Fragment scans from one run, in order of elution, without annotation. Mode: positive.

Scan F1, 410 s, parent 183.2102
strong (>30%): 86.107 97.969 100.933 101.948 105.035 113.964 123.087 124.043 124.083 125.981 129.046 136.075 141.963 142.963 143.994 148.076 159.975 161.898 162.002

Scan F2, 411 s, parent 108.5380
strong (>30%): 80.936 87.006 106.039

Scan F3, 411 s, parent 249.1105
strong (>30%): 124.090 136.071 154.057 171.108 186.981 204.085 208.050 223.027 229.140 232.096

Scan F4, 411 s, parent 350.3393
strong (>30%): 94.059 97.103 140.989 142.970 181.090 182.151 226.090 231.059 234.864 238.909 252.136 255.105 291.157 293.251 303.291 309.202 309.314 315.237 321.323 326.031 333.294 350.343

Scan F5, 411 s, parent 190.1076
strong (>30%): 87.042 106.901 130.085 131.091 150.105 159.090 169.098
medium (5-30%): 152.929

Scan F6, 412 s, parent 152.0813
strong (>30%): 93.936 94.069 110.076 112.007 124.083 125.088 134.960 135.101 146.038 152.085
medium (5-30%): 130.055

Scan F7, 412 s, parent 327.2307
strong (>30%): 97.107 123.110 125.055 133.927 146.036 192.885 227.123 231.207 231.903 243.200 275.147 283.183 285.283 286.289 302.990 305.917 309.195 310.308 312.307 322.141 325.322 327.233

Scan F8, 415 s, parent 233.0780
strong (>30%): 172.097 233.078
medium (5-30%): 85.068 115.092 124.089 144.983 149.043 150.105 151.088 173.098 174.054 174.091 175.128 189.047 190.093 191.100 191.928 201.024 203.220
weak (<5%): 110.094 179.118 188.935

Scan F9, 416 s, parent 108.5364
strong (>30%): 86.006 88.614 97.513 98.508
medium (5-30%): 89.182 98.205 103.569

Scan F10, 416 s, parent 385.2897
strong (>30%): 185.155 194.937 201.052 226.218 229.195 255.090 256.794 257.037 304.015 313.049 326.214 330.053 335.293 340.050 359.940 382.391 383.316 383.363 385.292
medium (5-30%): 303.866 367.272 369.344

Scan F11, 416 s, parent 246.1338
strong (>30%): 93.072 98.985 101.059 162.101 164.038 172.092 178.103 180.972 186.115 188.113 189.044 190.169 194.193 197.999 203.067 203.141 205.961 212.145 212.219 215.149 221.144 229.077

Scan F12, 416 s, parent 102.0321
strong (>30%): 79.019 88.021

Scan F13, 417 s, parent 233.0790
strong (>30%): 172.094 233.079
medium (5-30%): 87.043 113.966 125.030 128.985 148.085 151.081 171.816 173.099 175.039 176.087 191.089 199.058 205.956 218.114 227.095 227.947
weak (<5%): 174.017

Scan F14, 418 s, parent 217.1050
strong (>30%): 217.105
medium (5-30%): 130.964 158.076 177.033 185.123 188.053 194.984 202.096 202.159 212.895

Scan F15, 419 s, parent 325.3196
strong (>30%): 161.130 212.165 219.891 240.174 249.139 249.170 260.173 267.266 279.923 283.169 285.277 286.282 289.284 303.180 304.188 308.234 323.315
medium (5-30%): 142.948 284.274
weak (<5%): 163.926 198.148 202.772

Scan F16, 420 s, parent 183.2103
strong (>30%): 84.956 85.100 105.034 114.138 124.036 140.996 141.962 143.991 153.065 159.971 161.969 166.069 168.001
medium (5-30%): 113.888

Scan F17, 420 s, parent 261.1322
strong (>30%): 261.130
medium (5-30%): 125.033 133.047 149.086 162.093 163.001 177.136 178.087 186.112 197.988 200.151 202.102 204.026 205.078 219.102
weak (<5%): 258.179

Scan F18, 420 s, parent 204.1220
strong (>30%): 87.043 101.063 144.103 162.078 163.115 171.118 179.979 187.098 188.130 197.055 204.120
medium (5-30%): 121.078

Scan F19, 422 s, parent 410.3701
strong (>30%): 107.969 135.119 251.129 255.090 256.113 260.163 281.105 313.200 341.169 347.137 348.324 350.352 351.074 351.305 353.276 358.308 370.254 372.242 376.317 377.334 378.326 389.939

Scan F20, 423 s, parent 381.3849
strong (>30%): 125.081 167.047 167.149 178.927 204.094 213.090 217.149 263.100 268.115 299.177 321.249 323.080 324.067 337.309 338.863 339.193 341.224 345.232 345.276 364.321 379.190 379.337

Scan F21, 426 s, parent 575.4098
strong (>30%): 495.377 575.408
medium (5-30%): 89.060 90.059 120.002 161.019 182.057 186.063 266.101 285.174 286.168 303.183 303.201 307.990 319.075 353.156 365.084 513.262 513.392 526.316 536.873 552.220

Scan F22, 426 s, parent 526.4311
strong (>30%): 172.103 177.115 227.060 233.079 257.123 273.181 274.179 285.164 297.125 317.965 320.903 327.207 337.100 391.330 416.241 466.137 469.246 492.279 508.736 509.404 509.494 524.370

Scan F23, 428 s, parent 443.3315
strong (>30%): 443.331
medium (5-30%): 82.988 141.935 177.165 180.054 202.108 240.078 254.101 271.151 292.176 294.174 295.195 328.174 347.941 349.329 359.129 362.180 372.913 390.359 402.330 441.209 441.314

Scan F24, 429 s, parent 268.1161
strong (>30%): 89.062 97.101 101.061 107.082 111.083 125.099 137.074 149.067 158.094 171.980 172.095 186.111 187.120 193.161 203.135 204.137 211.207 214.147 223.214 224.157 247.223
medium (5-30%): 240.165

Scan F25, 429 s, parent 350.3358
strong (>30%): 81.072 128.108 151.096 164.074 173.058 176.143 177.157 200.083 219.096 226.186 233.139 240.001 254.093 267.172 303.184 310.073 321.309 333.286 333.319 348.223
medium (5-30%): 307.062 334.987

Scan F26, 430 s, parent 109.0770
strong (>30%): 78.000 87.002 97.013 97.026 109.075
medium (5-30%): 99.015

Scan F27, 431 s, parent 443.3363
strong (>30%): 212.084 254.099 443.339
medium (5-30%): 146.166 164.930 172.093 221.078 273.070 282.029 299.023 299.152 349.329 373.021 411.391 425.384 434.300 439.307 440.387 441.368
weak (<5%): 206.110 333.225

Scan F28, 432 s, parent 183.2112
strong (>30%): 85.102 97.969 105.035 111.018 117.994 119.087 125.066 127.975 139.097 141.961 143.958 148.071 159.967 160.976 166.012
medium (5-30%): 139.072

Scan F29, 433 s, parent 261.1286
strong (>30%): 261.132
medium (5-30%): 131.082 147.008 183.094 183.135 184.102 185.045 186.117 204.083 244.125
weak (<5%): 190.123 247.241

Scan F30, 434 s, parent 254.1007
strong (>30%): 172.096 254.101
medium (5-30%): 87.043 129.125 133.091 138.905 153.124 173.102 174.101 175.081 195.083 208.196 209.224 211.014 214.092 220.130
weak (<5%): 140.042 172.176 176.108 219.213 237.219

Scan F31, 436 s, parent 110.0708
strong (>30%): 78.000 88.005 96.013 98.012 98.963 99.015 110.073

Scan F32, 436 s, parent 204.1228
strong (>30%): 93.961 101.063 102.063 141.076 147.011 160.082 163.090 175.112 185.028 195.053 204.120

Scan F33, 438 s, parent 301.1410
strong (>30%): 155.185 164.150 189.091 196.004 199.154 207.070 218.008 222.194 242.100 243.104 254.227 259.258 283.176 284.154 295.024 301.142
medium (5-30%): 139.147 242.125 283.206 285.902
weak (<5%): 264.281

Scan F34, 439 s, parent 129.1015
strong (>30%): 81.797 114.039 129.100

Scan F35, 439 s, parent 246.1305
strong (>30%): 99.046 101.057 124.085 131.000 135.084 161.997 172.096 176.116 186.110 203.138 212.145 231.125 241.878
medium (5-30%): 174.104 187.117 207.067 229.110 229.134

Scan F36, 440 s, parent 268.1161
strong (>30%): 83.086 101.056 160.085 172.096 175.118 186.110 191.122 194.130 199.249 203.138 214.946 229.223 257.962 268.117
medium (5-30%): 194.074 204.137 223.842 223.987 225.146 229.252 251.155 251.234

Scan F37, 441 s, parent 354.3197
strong (>30%): 331.301 338.341
medium (5-30%): 97.048 99.064 113.078 117.071 125.133 129.080 132.088 154.176 162.096 163.147 195.131 268.197 283.079 297.183 321.324 332.311 333.309 334.326 339.337 349.328

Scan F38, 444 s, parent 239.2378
strong (>30%): 87.049 109.100 123.117 133.086 152.036 158.081 172.100 179.092 179.129 183.057 193.128 197.088 239.236
medium (5-30%): 210.122

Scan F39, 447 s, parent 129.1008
strong (>30%): 88.906 121.074 129.104
medium (5-30%): 96.909

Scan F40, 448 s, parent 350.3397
strong (>30%): 80.945 85.064 86.094 98.099 109.099 123.941 138.110 172.056 219.119 228.839 230.129 238.108 261.030 268.102 281.135 291.242 303.225 305.121 306.119 316.095 336.273 350.338

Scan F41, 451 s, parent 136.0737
strong (>30%): 118.968 120.076 136.075
weak (<5%): 106.936

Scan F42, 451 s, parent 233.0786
strong (>30%): 87.043 172.099 191.097 233.079
medium (5-30%): 86.102 130.083 158.084 173.111 173.925 174.135 175.036 175.094 175.123 176.042 211.020 227.941

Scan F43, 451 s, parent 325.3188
strong (>30%): 125.097 125.135 127.152 143.103 149.131 267.270 285.276 286.264 309.331 323.355 325.320
medium (5-30%): 81.072 93.069 95.084 103.081 113.132 138.005 159.010 199.946 220.115 268.268 309.209

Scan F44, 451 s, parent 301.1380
strong (>30%): 89.060 133.109 141.128 161.916 166.974 171.110 195.120 239.235 253.248 257.222 259.202 282.243 285.130 285.284 288.683 297.107 299.112 299.167 299.211 299.260 299.305
medium (5-30%): 298.263

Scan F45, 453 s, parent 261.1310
strong (>30%): 261.131
medium (5-30%): 80.951 81.033 109.066 122.843 136.070 138.159 147.112 159.010 186.114 194.088 200.131 202.133 203.095 217.052 245.176 259.154 259.276

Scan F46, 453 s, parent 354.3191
strong (>30%): 77.003 314.302 331.302 333.301 354.320
medium (5-30%): 97.101 98.049 109.099 113.080 130.085 131.091 141.110 141.126 142.058 165.089 193.197 230.086 292.240 302.256 303.294 331.363 352.137

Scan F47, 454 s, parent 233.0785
strong (>30%): 172.098 189.145 233.079
medium (5-30%): 87.047 88.048 88.955 130.085 147.088 149.091 156.986 163.085 172.129 173.103 175.052 175.091 186.117 188.116 189.063 189.115 193.098 209.072 216.078

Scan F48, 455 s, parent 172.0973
strong (>30%): 85.073 114.092 149.018 153.069 153.126

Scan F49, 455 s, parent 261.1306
strong (>30%): 261.131
medium (5-30%): 88.915 161.072 164.074 191.106 201.100 203.076 221.010 243.116 253.096 255.096

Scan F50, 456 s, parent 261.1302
strong (>30%): 261.132
medium (5-30%): 87.045 158.081 173.873 177.118 187.117 202.105 245.145
weak (<5%): 200.126 219.800 232.760

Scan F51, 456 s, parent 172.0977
strong (>30%): 87.044 112.073 148.020 172.100
medium (5-30%): 101.057 114.085 148.979

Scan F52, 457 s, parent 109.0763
strong (>30%): 87.008 109.075
medium (5-30%): 90.849 98.510

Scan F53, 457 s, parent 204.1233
strong (>30%): 101.059 146.982 163.099 177.110 189.088 191.070 204.121

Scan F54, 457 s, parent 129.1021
strong (>30%): 85.037 129.103

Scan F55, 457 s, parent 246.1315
strong (>30%): 117.060 124.086 141.086 172.097 186.111 188.059
medium (5-30%): 101.057 144.976 203.146 205.067 214.089 229.107

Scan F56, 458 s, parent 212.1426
strong (>30%): 85.105 93.055 95.082 105.037 130.086 131.016 140.039 149.055 167.057 170.098 183.081 195.062 212.142

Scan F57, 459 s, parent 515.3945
strong (>30%): 274.205 304.230 331.330 515.391
medium (5-30%): 139.065 173.074 185.028 206.893 278.051 281.056 335.111 335.173 349.809 363.222 369.099 431.228 432.207 441.273 445.216 488.282 488.493 512.226

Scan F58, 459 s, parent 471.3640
strong (>30%): 471.363
medium (5-30%): 119.087 167.041 172.100 219.175 226.099 240.090 241.124 250.849 254.092 262.108 281.993 289.180 295.205 312.272 375.005 385.250 387.145 400.166 408.823 423.337 469.371

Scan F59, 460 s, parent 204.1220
strong (>30%): 99.973 123.117 130.086 136.071 145.110 147.090 186.125 204.122
medium (5-30%): 101.063 122.072 162.116 186.104

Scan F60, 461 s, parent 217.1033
strong (>30%): 217.103
medium (5-30%): 158.079 163.031 194.817 199.168

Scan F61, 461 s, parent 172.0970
strong (>30%): 86.037 132.067 156.080 172.100
medium (5-30%): 113.066 114.090 153.949

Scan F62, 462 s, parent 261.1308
strong (>30%): 261.131
medium (5-30%): 82.945 90.975 101.964 134.099 143.994 148.047 160.087 172.097 184.094 202.133 212.084 218.149 244.112
weak (<5%): 115.083 126.028 186.193

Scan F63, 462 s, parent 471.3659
strong (>30%): 172.094 469.376 471.362
medium (5-30%): 114.092 184.018 240.082 240.128 241.084 249.108 254.094 335.184 359.013 365.137 367.188 387.239 404.437 408.051 414.349 429.248 432.186 438.807 469.328

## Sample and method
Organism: Homo sapiens
Instrument: maXis (Bruker Daltonics maXis series)
Preparation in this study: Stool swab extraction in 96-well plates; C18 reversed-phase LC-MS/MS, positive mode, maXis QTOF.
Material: human stool
Dataset: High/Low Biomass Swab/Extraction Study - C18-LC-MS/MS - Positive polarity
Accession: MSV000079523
